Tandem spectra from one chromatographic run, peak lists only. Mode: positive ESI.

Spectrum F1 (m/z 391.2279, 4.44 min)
strong (>30%): 391.2304
medium (5-30%): 149.0199

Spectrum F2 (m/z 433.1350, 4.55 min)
strong (>30%): 133.0855 184.9851 199.0271 225.0143 227.0202 243.0289 245.0319 246.0373 247.0262 261.0413

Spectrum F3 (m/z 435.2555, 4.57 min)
strong (>30%): 435.2549
medium (5-30%): 231.0641 273.0747
weak (<5%): 271.0595 274.0758 433.2346

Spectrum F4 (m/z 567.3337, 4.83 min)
strong (>30%): 567.3334
weak (<5%): 565.3152

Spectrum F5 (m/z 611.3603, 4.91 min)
strong (>30%): 611.3596
weak (<5%): 609.3501

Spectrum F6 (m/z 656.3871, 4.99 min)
strong (>30%): 655.3849 656.3890

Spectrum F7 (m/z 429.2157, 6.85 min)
strong (>30%): 298.2728 429.2161
medium (5-30%): 299.2765 312.2539 327.1470 341.1659
weak (<5%): 254.2486 328.1484 342.1615 400.1749

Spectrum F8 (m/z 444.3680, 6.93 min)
strong (>30%): 307.2617
medium (5-30%): 123.1150 133.1013 137.1320 161.1305 245.2251 263.2350 308.2645 325.2723 444.3666

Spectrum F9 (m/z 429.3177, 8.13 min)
strong (>30%): 429.3151
medium (5-30%): 323.3108
weak (<5%): 298.2669

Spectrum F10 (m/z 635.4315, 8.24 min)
strong (>30%): 635.4294
medium (5-30%): 635.2657

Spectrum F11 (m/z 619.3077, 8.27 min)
strong (>30%): 619.3079
medium (5-30%): 499.3560
weak (<5%): 500.3644 539.3483 617.3637

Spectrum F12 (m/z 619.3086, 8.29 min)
strong (>30%): 619.3078
medium (5-30%): 499.3553
weak (<5%): 142.9348 500.3572 539.3471 617.3701

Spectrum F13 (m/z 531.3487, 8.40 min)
strong (>30%): 531.3480
medium (5-30%): 530.3262

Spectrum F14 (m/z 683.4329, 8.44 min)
strong (>30%): 683.4316
weak (<5%): 605.4180

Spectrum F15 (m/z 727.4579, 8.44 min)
strong (>30%): 727.4587

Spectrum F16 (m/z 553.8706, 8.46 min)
strong (>30%): 551.3527 552.3550
medium (5-30%): 133.0846 144.0766 166.0904 169.1940 177.1118 289.1559 333.1863 377.2059

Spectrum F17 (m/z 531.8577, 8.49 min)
strong (>30%): 133.0852 144.0760 155.0971 177.1114 221.1370 289.1633 333.1856 377.2110 399.2563
medium (5-30%): 419.2254

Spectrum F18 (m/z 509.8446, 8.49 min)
strong (>30%): 507.3271 508.3304
medium (5-30%): 133.0862 144.0749 166.0898 177.1107 289.1590 333.1865 377.2167 419.2183

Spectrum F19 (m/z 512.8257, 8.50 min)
strong (>30%): 512.8256
medium (5-30%): 133.0852 144.0750 177.1113 221.1350 289.1537 333.1858
weak (<5%): 463.2473 509.8067 510.8166

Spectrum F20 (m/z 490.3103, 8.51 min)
strong (>30%): 490.3102
medium (5-30%): 133.0869 177.1115 333.1853 487.3044 487.7992
weak (<5%): 144.0765 289.1576 377.2101 481.2643

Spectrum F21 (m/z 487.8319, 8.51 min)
strong (>30%): 133.0847 144.0750 166.0876 177.1122 289.1588 333.1883 377.2086 419.2217 481.2648 485.3514

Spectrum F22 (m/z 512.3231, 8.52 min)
strong (>30%): 512.3222
medium (5-30%): 144.0735 177.1118 333.1867 377.2069 509.3284
weak (<5%): 166.0868 178.1206 419.2206 510.3310

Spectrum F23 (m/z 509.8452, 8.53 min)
strong (>30%): 507.3281 508.3307
weak (<5%): 133.0856 144.0735 243.1230 421.2162 422.2167

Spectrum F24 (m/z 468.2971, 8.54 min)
strong (>30%): 468.2953
medium (5-30%): 133.0859 144.0753 177.1108 333.1841 377.2144 465.2995
weak (<5%): 419.2200 437.2322 465.7958

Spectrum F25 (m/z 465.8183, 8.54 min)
strong (>30%): 463.3012 464.3061
medium (5-30%): 133.0849 333.1873 337.1652 377.2042
weak (<5%): 177.1117 375.2059 437.2404 443.7744

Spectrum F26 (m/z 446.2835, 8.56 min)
strong (>30%): 446.2834
medium (5-30%): 283.2612 333.1880 419.2237 443.3349
weak (<5%): 385.2539 443.7760

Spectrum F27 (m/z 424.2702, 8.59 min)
strong (>30%): 324.3243
medium (5-30%): 177.1084 309.2770 333.1819 385.1743 421.2701 421.7669 424.2693

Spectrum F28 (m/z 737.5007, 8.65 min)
strong (>30%): 737.5004
weak (<5%): 133.0809

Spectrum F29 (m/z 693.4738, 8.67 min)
strong (>30%): 693.4728
weak (<5%): 693.2496

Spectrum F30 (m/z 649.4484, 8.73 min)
strong (>30%): 649.4487
weak (<5%): 133.0857

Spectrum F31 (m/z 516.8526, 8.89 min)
strong (>30%): 133.0854 144.0745 166.0885 177.1135 188.0989 199.0928 333.1865 399.2660

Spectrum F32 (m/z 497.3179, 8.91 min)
strong (>30%): 497.3162
medium (5-30%): 133.0882 177.1133 210.1105 333.1897 494.8083
weak (<5%): 188.0986

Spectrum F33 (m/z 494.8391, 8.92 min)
strong (>30%): 133.0860 144.0751 166.0893 177.1105 188.1017 221.1352 289.1593 333.1887 377.2091 472.2920

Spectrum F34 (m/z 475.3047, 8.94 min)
strong (>30%): 473.3413 475.3035
medium (5-30%): 133.0853 177.1116 289.1591 311.2975 377.2137
weak (<5%): 144.0735 333.1892

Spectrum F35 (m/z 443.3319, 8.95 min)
strong (>30%): 443.3311
medium (5-30%): 309.2752

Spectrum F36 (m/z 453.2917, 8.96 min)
strong (>30%): 453.2911
medium (5-30%): 144.5801 377.2212 437.2338

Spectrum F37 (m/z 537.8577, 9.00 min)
strong (>30%): 227.1988
medium (5-30%): 133.0862 177.1095 228.2024 229.2035 289.1604
weak (<5%): 333.1852

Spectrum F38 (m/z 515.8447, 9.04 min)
strong (>30%): 227.1996
medium (5-30%): 133.0849 228.2030 289.1635 333.1880
weak (<5%): 95.0872 177.1136 377.2205 378.2195 413.2463

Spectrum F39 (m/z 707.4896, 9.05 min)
strong (>30%): 707.4898

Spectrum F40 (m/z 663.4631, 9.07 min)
strong (>30%): 663.4633

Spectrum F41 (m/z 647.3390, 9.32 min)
strong (>30%): 647.3402
weak (<5%): 527.3875

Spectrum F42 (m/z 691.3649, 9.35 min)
strong (>30%): 691.3627
medium (5-30%): 571.4136

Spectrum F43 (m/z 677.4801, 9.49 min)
strong (>30%): 677.4789

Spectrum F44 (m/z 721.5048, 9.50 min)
strong (>30%): 721.5051

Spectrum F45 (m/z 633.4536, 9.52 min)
strong (>30%): 633.4529

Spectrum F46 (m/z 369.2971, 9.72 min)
strong (>30%): 369.2961
medium (5-30%): 106.0861 311.2933
weak (<5%): 310.3202 354.3353

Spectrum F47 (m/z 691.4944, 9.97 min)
strong (>30%): 691.4936
weak (<5%): 689.4336

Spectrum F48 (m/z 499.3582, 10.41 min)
strong (>30%): 499.3567
medium (5-30%): 381.2751

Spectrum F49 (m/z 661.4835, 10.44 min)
strong (>30%): 661.4826
medium (5-30%): 659.4688

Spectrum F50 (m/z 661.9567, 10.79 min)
strong (>30%): 133.0862 166.0898 177.1098 188.1005 210.1126 265.1627 377.2097 465.2595 657.3618 659.4702

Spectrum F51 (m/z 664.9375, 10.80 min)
strong (>30%): 664.9365
medium (5-30%): 133.0848 144.0769 177.1095 333.1858

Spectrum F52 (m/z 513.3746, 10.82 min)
strong (>30%): 513.3742
medium (5-30%): 511.3898

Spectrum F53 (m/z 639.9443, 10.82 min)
strong (>30%): 133.0864 144.0751 166.0885 177.1125 188.1010 210.1145 221.1359 311.2888 377.2101 421.2361

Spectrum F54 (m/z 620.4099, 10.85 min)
strong (>30%): 620.4101
medium (5-30%): 144.0748 177.1105 377.2124
weak (<5%): 133.0867 617.4396

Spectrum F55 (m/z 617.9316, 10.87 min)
strong (>30%): 133.0860 144.0768 166.0882 177.1119 377.2138 615.4368

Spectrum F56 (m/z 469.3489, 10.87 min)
strong (>30%): 469.3465
medium (5-30%): 467.3640

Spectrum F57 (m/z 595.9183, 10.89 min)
strong (>30%): 133.0856 144.0757 177.1123 377.2167 421.2375 569.3042

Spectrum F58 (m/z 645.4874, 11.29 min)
strong (>30%): 645.4891
weak (<5%): 643.4753

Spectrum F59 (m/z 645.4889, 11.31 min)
strong (>30%): 645.4888
weak (<5%): 643.4724

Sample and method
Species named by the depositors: Homo sapiens
MS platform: maXis
Health: no asthma
Material: child mattress dust
Dataset: Mattress Dust
Repository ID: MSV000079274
